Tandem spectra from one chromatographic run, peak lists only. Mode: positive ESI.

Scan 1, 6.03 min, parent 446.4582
121.0112 29
133.0182 29
282.9055 37
289.2142 29
300.1374 29
336.2571 33
337.0350 29
345.2664 31
352.9909 38
388.4500 37
400.3599 36
402.9888 35
405.1334 33
446.4555 100

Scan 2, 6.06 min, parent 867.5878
279.2214 6
391.1104 5
437.3032 9
440.3918 5
452.9104 7
453.2777 100
454.2828 26
455.2842 17
457.1180 5
532.4139 5
563.4223 6
610.7390 5
629.8640 6
678.3962 5

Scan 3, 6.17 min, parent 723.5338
60.9450 31
147.1584 32
305.1896 30
348.2538 27
359.3355 28
370.2460 26
397.1325 27
545.3049 30
590.2489 27
608.9498 27
611.2261 27
624.9382 27
658.6650 27
723.5314 100

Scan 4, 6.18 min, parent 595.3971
181.1692 39
203.0971 39
214.0892 40
215.2675 42
247.0549 37
347.2590 37
347.7525 39
375.1131 38
403.3365 48
461.3152 39
491.2411 39
495.2418 40
567.3363 38
595.3932 100

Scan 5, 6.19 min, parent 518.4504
104.1364 10
137.0892 10
161.0438 11
161.1676 10
184.1163 100
185.1181 12
236.2066 11
265.2064 11
287.1935 9
335.3416 10
341.0923 9
399.0984 11
429.3651 13
479.2756 9

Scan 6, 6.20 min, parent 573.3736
104.1303 20
117.1171 23
158.1320 20
161.1322 25
181.1236 21
283.0427 22
313.2996 22
313.3535 40
329.2099 20
358.7509 27
414.3356 24
441.1732 21
500.1396 23
573.3735 100

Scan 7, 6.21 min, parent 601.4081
104.1323 24
121.1294 19
159.1549 22
188.1855 19
289.0585 22
326.0250 20
335.2468 20
374.6905 22
377.3499 21
387.3260 18
423.4196 25
461.0929 18
536.3987 18
601.4116 100

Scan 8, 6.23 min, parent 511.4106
127.1052 25
129.0899 23
147.1535 24
168.9946 26
181.1960 24
193.0136 24
195.0042 25
265.1221 27
277.1432 31
297.1620 23
345.2552 24
349.2612 23
379.7160 26
511.4126 100

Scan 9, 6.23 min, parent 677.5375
117.1192 13
164.1044 11
179.1761 11
263.3038 11
347.1107 11
347.2516 12
347.7488 12
350.7544 11
413.3881 17
456.2333 12
482.6718 15
592.8680 11
675.5530 16
677.5419 100

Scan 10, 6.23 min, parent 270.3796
56.9043 84
99.0064 72
120.1042 79
142.9727 84
147.0811 71
169.1324 98
191.1047 93
200.0535 100
207.1623 80
211.0103 77
211.1116 79
218.2742 95
237.1111 85
246.0984 74

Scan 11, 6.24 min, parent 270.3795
83.8716 92
105.0911 100
110.9997 94
118.0581 88
123.1554 88
127.0357 77
130.9009 73
136.9678 88
150.0970 77
159.1015 77
199.0413 87
206.9389 77
209.1380 100
212.1830 92

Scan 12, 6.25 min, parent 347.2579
99.0292 32
109.1266 32
147.0698 34
156.0718 100
205.1817 32
234.1717 39
240.0718 36
267.3371 33
275.1817 36
290.7157 34
291.7230 41
305.1757 34
311.1355 61
345.2616 38

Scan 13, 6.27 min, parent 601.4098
104.1317 24
123.1488 14
249.0594 14
272.0670 18
335.3197 16
335.3926 14
336.2985 18
337.1871 16
347.7488 15
375.3434 20
475.3358 23
501.9040 15
565.4178 14
601.4166 100

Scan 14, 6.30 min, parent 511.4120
115.1010 12
143.1250 14
181.1263 10
192.1628 11
209.1697 10
222.1584 10
293.1746 12
316.0501 12
347.2590 17
431.1220 11
449.2917 14
478.3827 11
509.4774 10
511.4086 100

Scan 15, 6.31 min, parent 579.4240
121.1324 7
221.1656 7
302.2272 8
333.9143 9
341.1312 10
343.1316 8
353.3520 100
354.3550 33
373.1548 7
395.3726 19
412.1183 10
451.1035 8
466.6703 9
561.4114 7

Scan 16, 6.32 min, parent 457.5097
116.0980 86
158.1158 75
167.0499 34
235.1413 33
273.2568 35
283.1533 35
285.3126 100
294.9359 37
301.2419 34
327.3706 32
380.4087 40
398.4242 42
426.3535 34
455.4854 34

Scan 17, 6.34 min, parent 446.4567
109.1286 8
113.0283 10
144.1341 10
184.1120 9
205.1275 9
207.1508 8
228.1646 12
237.2184 9
245.0691 9
272.2608 9
291.6940 11
317.2914 9
335.0027 8
446.4571 100

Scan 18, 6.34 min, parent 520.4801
101.9000 20
104.1318 17
150.8319 19
176.1938 16
184.1143 100
236.2038 24
336.7829 18
337.3676 17
350.2514 17
351.7057 15
363.0313 15
367.2532 16
378.2126 17
489.3856 17

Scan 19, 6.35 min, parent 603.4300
122.1282 13
184.1201 13
268.2773 19
285.2937 15
375.3265 17
377.3612 27
378.3598 17
379.3724 13
420.1701 13
457.0968 14
495.5342 13
601.4106 100
601.4984 13
603.4254 26

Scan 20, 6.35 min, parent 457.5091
112.0991 27
116.1020 100
133.0995 28
162.1267 29
184.1201 32
194.0686 32
211.1810 26
230.1895 34
236.1405 29
254.0111 36
285.3133 52
286.2636 26
379.1035 26
457.5120 64

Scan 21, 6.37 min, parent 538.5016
64.0924 56
133.0986 56
184.1218 58
189.1780 63
191.0442 70
204.2390 60
249.9636 62
285.2860 100
313.3489 64
350.3035 61
359.3506 57
446.3978 62
483.3675 66
538.5050 86

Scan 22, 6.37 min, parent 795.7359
155.0088 16
231.0692 19
289.2379 16
352.1911 16
353.2939 15
427.2747 15
433.2945 15
488.3910 14
517.2297 14
552.7672 15
563.4081 15
648.3916 14
707.3599 14
795.7372 100

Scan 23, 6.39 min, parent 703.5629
169.1454 20
183.1518 20
191.1488 24
305.2278 26
419.2974 21
424.3954 22
523.1996 25
541.4492 21
595.4103 25
622.6514 20
623.6054 22
625.6599 27
648.5437 20
703.5618 100

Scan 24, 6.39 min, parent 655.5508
187.1058 31
221.2811 28
239.2928 67
240.3014 43
281.2540 28
297.1894 32
313.3501 100
314.3501 63
331.3655 52
390.3887 43
421.3215 28
566.3980 29
571.1593 30
653.5594 40

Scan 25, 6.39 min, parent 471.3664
107.1087 43
147.0642 45
169.0670 100
169.0962 36
181.1183 38
187.1936 41
193.1325 37
236.2074 71
237.1695 36
245.2997 44
251.1419 38
306.9795 37
378.9756 38
385.3140 39

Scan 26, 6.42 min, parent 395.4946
92.0803 45
109.1245 42
140.1773 100
147.1535 38
179.1921 45
193.1187 36
200.1408 36
211.0161 35
231.2356 46
236.2261 40
248.1166 41
340.2510 36
375.3227 47
378.0114 38

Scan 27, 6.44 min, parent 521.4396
99.0074 19
99.0728 18
107.1118 22
115.0647 18
147.1560 20
184.1169 100
185.1192 26
263.2166 18
265.3162 27
266.3246 26
414.8868 18
431.3732 21
440.3542 18
481.3478 36

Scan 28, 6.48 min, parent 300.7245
104.1313 64
148.0798 69
151.1107 84
163.0591 67
163.1904 79
167.0447 71
184.1189 100
189.1287 67
197.1699 69
201.0938 79
207.1680 69
218.8068 74
237.2030 73
271.1158 69

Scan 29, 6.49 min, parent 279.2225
104.1344 31
119.1354 34
131.0285 35
142.0294 28
149.0567 100
151.0801 31
151.1841 32
156.0713 27
175.0859 41
212.0931 30
219.2291 32
220.1781 33
224.1803 43
251.2533 32

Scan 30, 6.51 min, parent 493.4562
104.1311 22
123.1474 8
137.1696 7
184.1176 100
209.0704 7
236.2058 12
239.2937 28
257.3066 8
258.1725 9
289.2118 7
313.3476 31
314.3501 7
478.4590 7
491.4325 13

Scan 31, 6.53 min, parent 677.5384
145.0892 9
201.1813 9
236.2231 10
265.3116 18
266.3194 13
289.2210 18
302.2930 10
317.2509 9
340.3832 12
408.4070 13
413.3669 18
415.3842 11
675.4041 12
677.5418 100

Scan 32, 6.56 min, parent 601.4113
111.9601 22
184.1147 25
184.9286 24
277.0704 28
332.2666 35
333.2014 24
335.2403 29
337.2898 31
377.2803 23
377.3573 25
377.3719 23
507.1528 23
595.0316 25
601.4042 100

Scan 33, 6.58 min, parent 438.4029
124.0362 73
155.0499 80
237.2000 79
261.1089 84
269.2835 84
315.0424 89
358.1555 73
359.2563 80
371.2885 96
391.9572 89
392.7182 100
420.3897 82
435.3655 75
436.3960 80

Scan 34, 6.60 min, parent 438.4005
98.1221 71
99.0114 78
139.1126 78
193.1076 100
197.1811 76
219.1131 70
229.1458 73
231.1886 79
268.2784 70
270.9880 75
295.1273 79
364.3619 68
396.9779 83
421.2480 75

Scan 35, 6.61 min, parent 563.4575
104.1293 24
168.1553 12
169.1376 13
199.1621 14
255.1671 13
285.2639 17
290.2069 14
299.2346 13
431.0270 17
467.1650 12
469.3142 13
479.4935 13
507.3680 21
563.4534 100

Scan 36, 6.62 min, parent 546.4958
72.0556 10
104.1311 11
128.0134 8
159.0394 8
184.1174 100
280.2268 8
321.2519 8
435.2939 8
441.4099 10
456.7862 7
485.3879 10
486.3978 10
529.4969 10
544.4593 8

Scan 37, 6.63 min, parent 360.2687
91.0821 71
107.0345 65
141.0632 56
178.1385 58
189.1725 54
201.0539 77
222.8264 56
232.1658 54
237.1111 62
279.2169 100
281.2325 69
293.1209 57
309.2191 57
311.1450 66

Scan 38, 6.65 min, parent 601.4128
57.0515 20
149.1280 18
169.8762 18
243.0448 22
262.1553 19
271.0485 30
333.2454 16
343.2721 17
375.7084 18
388.8071 21
415.3686 20
492.9190 19
599.5264 21
601.4086 100

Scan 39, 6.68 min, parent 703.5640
190.1786 38
227.2605 37
282.2330 36
390.3927 43
391.3782 53
413.3517 37
415.0937 34
421.9346 37
447.3699 34
447.4288 37
497.0951 35
595.3884 56
606.2562 34
703.5666 100

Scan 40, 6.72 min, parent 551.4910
145.1303 10
187.1929 10
195.0464 34
195.1404 10
243.1038 11
269.1170 11
281.1906 12
366.2126 10
395.3377 11
431.9242 11
493.4141 11
548.5315 34
549.5372 19
551.4884 100

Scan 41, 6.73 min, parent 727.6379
165.1260 18
175.1492 19
211.1665 18
319.2322 18
349.2910 19
361.3229 18
378.3133 18
407.2811 20
420.2762 19
504.4982 21
544.4741 18
685.3787 41
725.6486 20
727.6414 100

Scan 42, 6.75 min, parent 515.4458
104.1405 8
107.1107 7
109.1290 6
157.0094 7
161.1701 7
185.0902 11
231.0510 12
243.2776 7
245.2854 14
263.3021 11
265.0411 7
301.0692 7
337.3613 11
515.4440 100

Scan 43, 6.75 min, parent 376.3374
113.1172 38
117.0955 42
119.1132 100
121.1322 56
131.1174 68
143.0394 37
147.0594 38
159.1574 37
161.1752 44
162.1318 38
227.1555 40
239.1168 44
287.3236 45
320.9523 40

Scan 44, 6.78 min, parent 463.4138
190.1456 12
214.0660 13
243.1938 11
272.2270 12
289.2752 14
293.2769 13
311.3298 11
312.1486 15
383.2445 11
419.2567 11
443.3416 11
446.3937 19
461.3938 23
463.4151 100

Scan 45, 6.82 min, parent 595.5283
111.1507 8
127.0693 8
147.0160 10
187.1956 9
206.0408 8
272.0244 9
298.9627 8
309.2016 10
319.2208 9
333.2890 11
398.4665 9
564.3299 8
593.4955 11
595.5256 100

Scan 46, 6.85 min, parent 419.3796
107.1128 15
144.0768 18
147.0148 24
221.1086 19
236.2812 18
275.2148 14
290.2103 15
294.2185 15
307.2552 17
321.2176 19
321.2395 17
370.9894 14
399.3809 15
419.3763 100

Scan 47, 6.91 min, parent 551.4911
141.1058 10
181.1424 10
193.1381 9
273.2569 9
277.1665 11
280.2269 9
335.3380 11
342.2366 9
364.2726 9
548.5046 13
548.5428 10
549.4262 18
549.4996 9
551.4910 100

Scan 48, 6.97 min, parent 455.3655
119.1115 100
143.1227 80
156.0713 60
167.9386 64
181.1263 57
207.1853 57
210.1093 58
252.1903 67
286.3004 57
319.2749 69
324.1947 70
338.0554 75
343.2484 61
349.2873 57

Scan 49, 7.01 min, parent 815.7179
283.3007 36
419.2859 43
432.3918 31
439.2731 38
511.3302 32
515.4625 35
538.7293 36
626.1381 41
702.2904 32
708.3696 32
727.6178 31
742.3602 43
801.5511 31
815.7115 100

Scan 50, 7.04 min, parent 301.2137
95.1112 43
112.0359 45
114.0102 42
114.1144 48
123.1422 46
131.0336 100
135.1479 46
147.0667 48
149.0506 43
173.0036 57
196.0508 43
224.1208 60
256.9955 58
289.2617 44

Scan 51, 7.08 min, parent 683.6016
99.1005 4
175.1413 6
185.1587 5
213.0944 4
349.2649 4
363.1300 4
388.3559 4
390.3387 4
403.4206 7
408.3748 4
408.4157 7
680.2329 5
680.4198 5
683.6022 100

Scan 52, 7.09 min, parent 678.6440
133.1193 100
177.1558 61
209.1841 60
247.2677 91
291.2981 70
301.2197 90
303.9912 58
349.2587 54
400.3505 63
404.3106 56
451.4333 56
535.4425 78
611.7332 59
661.6110 67

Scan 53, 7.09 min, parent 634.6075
133.1184 39
137.0846 24
177.1543 100
240.1120 24
247.2654 34
266.2415 24
282.2497 28
291.3047 54
292.2978 34
307.2307 24
376.3376 29
440.2749 24
513.1998 27
514.9282 27

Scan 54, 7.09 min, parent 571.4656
121.0913 26
173.1398 26
291.2998 33
293.2426 73
294.2048 29
301.2134 100
307.6740 23
332.9040 22
452.3727 24
517.3475 26
520.3989 25
523.4274 24
549.4263 26
568.4666 23

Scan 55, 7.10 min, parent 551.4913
156.1111 4
181.1290 4
184.1174 7
220.2017 5
249.1663 5
279.2249 4
301.2185 4
320.2181 4
339.9097 4
369.3007 4
422.4254 4
463.8196 4
498.9208 4
551.4918 100

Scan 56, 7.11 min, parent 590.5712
104.1321 34
121.0959 60
133.1172 52
134.1201 40
247.2638 35
275.1092 52
291.3012 100
296.9871 38
301.2154 96
311.2985 50
313.2961 35
315.2616 30
317.3360 34
349.2464 31

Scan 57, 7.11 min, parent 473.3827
105.0948 100
113.0270 88
133.1292 75
145.1491 45
163.1573 54
169.0670 61
183.1599 71
202.1650 45
219.1043 51
242.1272 50
279.2172 50
287.3076 67
306.2651 50
432.3008 45

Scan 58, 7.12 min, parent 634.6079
109.1349 52
121.0922 50
133.1202 100
134.1340 46
177.1437 50
225.8674 56
240.1459 47
247.2735 67
289.2752 46
291.3018 80
363.2552 55
381.2070 50
496.4829 47
585.3895 60

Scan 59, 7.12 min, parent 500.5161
121.0944 15
149.1280 13
201.0910 14
209.1582 14
225.1590 14
236.2065 100
241.1340 14
274.0702 14
293.2735 14
350.1956 14
482.5094 26
483.5136 27
498.4230 15
500.5150 61

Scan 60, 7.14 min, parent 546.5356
111.1402 35
133.1152 100
177.1568 51
184.1145 75
202.2159 41
247.2622 48
260.0872 37
277.1688 34
277.2063 35
291.3007 53
315.2658 40
415.3006 39
475.3250 49
543.4591 33

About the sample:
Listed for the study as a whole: Acropora, Porites
Mass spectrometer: maXis
Transect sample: C
Extract: 70% methanol
Setting: Malden island
Method: maXis qTOF positive mode
Material: coral or algae tissue disc
Data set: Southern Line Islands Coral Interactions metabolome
